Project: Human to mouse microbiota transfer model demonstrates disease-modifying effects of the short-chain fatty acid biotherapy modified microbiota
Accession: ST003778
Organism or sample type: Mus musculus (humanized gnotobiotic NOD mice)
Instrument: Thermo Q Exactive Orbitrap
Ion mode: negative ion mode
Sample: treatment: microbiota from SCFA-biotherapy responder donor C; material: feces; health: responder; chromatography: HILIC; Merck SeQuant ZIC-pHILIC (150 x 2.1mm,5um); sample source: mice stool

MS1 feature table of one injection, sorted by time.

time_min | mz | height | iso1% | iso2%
10.45 | 94.030 | 3.7e5 | - | -
10.45 | 224.984 | 3.5e5 | - | -
10.45 | 266.078 | 3.0e5 | - | -
10.45 | 232.054 | 2.8e5 | - | -
10.46 | 91.040 | 2.4e6 | - | -
10.46 | 338.110 | 6.8e5 | - | -
10.46 | 129.019 | 5.6e5 | - | -
10.46 | 273.097 | 4.4e5 | - | -
10.46 | 153.030 | 3.8e5 | - | -
10.46 | 156.943 | 3.3e5 | - | -
10.46 | 346.114 | 3.1e5 | - | -
10.48 | 283.094 | 2.2e6 | 14 | -
10.48 | 287.102 | 8.9e5 | - | -
10.48 | 767.145 | 5.1e5 | 54 | -
10.48 | 213.077 | 3.9e5 | - | -
10.48 | 274.047 | 3.5e5 | - | -
10.48 | 150.017 | 3.5e5 | - | -
10.48 | 487.305 | 2.9e5 | - | -
10.48 | 465.234 | 2.7e5 | - | -
10.48 | 440.085 | 2.7e5 | - | -
10.50 | 191.013 | 9.6e5 | - | -
10.50 | 181.572 | 9.2e5 | - | -
10.50 | 155.035 | 8.9e5 | - | -
10.50 | 191.020 | 4.9e5 | - | -
10.50 | 177.077 | 4.7e5 | - | -
10.50 | 399.151 | 4.3e5 | - | -
10.50 | 441.103 | 4.3e5 | - | -
10.50 | 321.109 | 4.3e5 | - | -
10.51 | 527.160 | 1.0e6 | - | -
10.51 | 180.044 | 7.8e5 | - | -
10.51 | 173.057 | 5.1e5 | - | -
10.51 | 255.043 | 4.2e5 | - | -
10.51 | 335.133 | 3.4e5 | - | -
10.51 | 308.080 | 2.5e5 | - | -
10.53 | 396.189 | 1.7e6 | - | -
10.53 | 345.080 | 1.3e6 | - | -
10.53 | 345.130 | 3.5e5 | - | -
10.53 | 153.998 | 3.0e5 | - | -
10.53 | 216.060 | 2.8e5 | - | -
10.54 | 331.013 | 1.9e6 | 16 | -
10.54 | 351.155 | 4.3e5 | - | -
10.54 | 224.055 | 3.3e5 | - | -
10.54 | 406.133 | 2.8e5 | - | -
10.54 | 315.094 | 2.7e5 | - | -
10.56 | 399.082 | 2.4e6 | 51 | -
10.56 | 799.171 | 9.5e5 | - | -
10.56 | 173.045 | 8.3e5 | - | -
10.56 | 186.041 | 6.6e5 | - | -
10.56 | 248.017 | 5.9e5 | - | -
10.56 | 478.112 | 5.6e5 | - | -
10.56 | 162.049 | 5.1e5 | - | -
10.56 | 528.162 | 4.8e5 | - | -
10.56 | 229.108 | 4.8e5 | - | -
10.56 | 263.066 | 4.5e5 | - | -
10.56 | 329.135 | 4.2e5 | - | -
10.56 | 99.045 | 2.8e5 | - | -
10.56 | 368.146 | 2.7e5 | - | -
10.56 | 355.150 | 2.6e5 | - | -
10.57 | 127.040 | 1.1e6 | - | -
10.57 | 180.053 | 1.0e6 | - | -
10.57 | 314.155 | 7.7e5 | - | -
10.57 | 87.009 | 7.4e5 | - | -
10.57 | 152.036 | 5.8e5 | - | -
10.57 | 117.019 | 5.4e5 | - | -
10.57 | 154.062 | 5.4e5 | - | -
10.57 | 284.125 | 4.6e5 | - | -
10.57 | 367.114 | 3.8e5 | - | -
10.57 | 223.046 | 2.8e5 | - | -
10.59 | 537.124 | 1.8e6 | - | -
10.59 | 297.036 | 9.9e5 | - | -
10.59 | 165.003 | 5.9e5 | - | -
10.59 | 333.028 | 4.4e5 | - | -
10.59 | 397.191 | 3.4e5 | - | -
10.59 | 383.145 | 2.9e5 | - | -
10.60 | 238.072 | 8.3e5 | - | -
10.60 | 243.017 | 6.7e5 | - | -
10.60 | 231.087 | 5.4e5 | - | -
10.60 | 313.105 | 3.6e5 | - | -
10.60 | 235.046 | 3.5e5 | - | -
10.60 | 217.083 | 2.9e5 | - | -
10.60 | 239.103 | 2.9e5 | - | -
10.62 | 370.060 | 1.0e6 | - | -
10.62 | 268.059 | 9.9e5 | - | -
10.62 | 409.124 | 9.5e5 | - | -
10.62 | 121.058 | 7.2e5 | - | -
10.62 | 229.083 | 6.5e5 | - | -
10.62 | 411.203 | 3.5e5 | - | -
10.62 | 318.119 | 3.4e5 | - | -
10.62 | 208.028 | 3.2e5 | - | -
10.63 | 243.124 | 2.3e6 | 15 | -
10.63 | 213.099 | 4.6e5 | - | -
10.63 | 531.154 | 3.2e5 | - | -
10.63 | 323.161 | 3.1e5 | - | -
10.63 | 114.936 | 2.8e5 | - | -
10.65 | 596.132 | 6.8e5 | - | -
10.65 | 538.127 | 5.3e5 | - | -
10.65 | 273.110 | 5.2e5 | - | -
10.65 | 209.103 | 5.1e5 | - | -
10.65 | 800.173 | 4.8e5 | - | -
10.65 | 103.040 | 4.1e5 | - | -
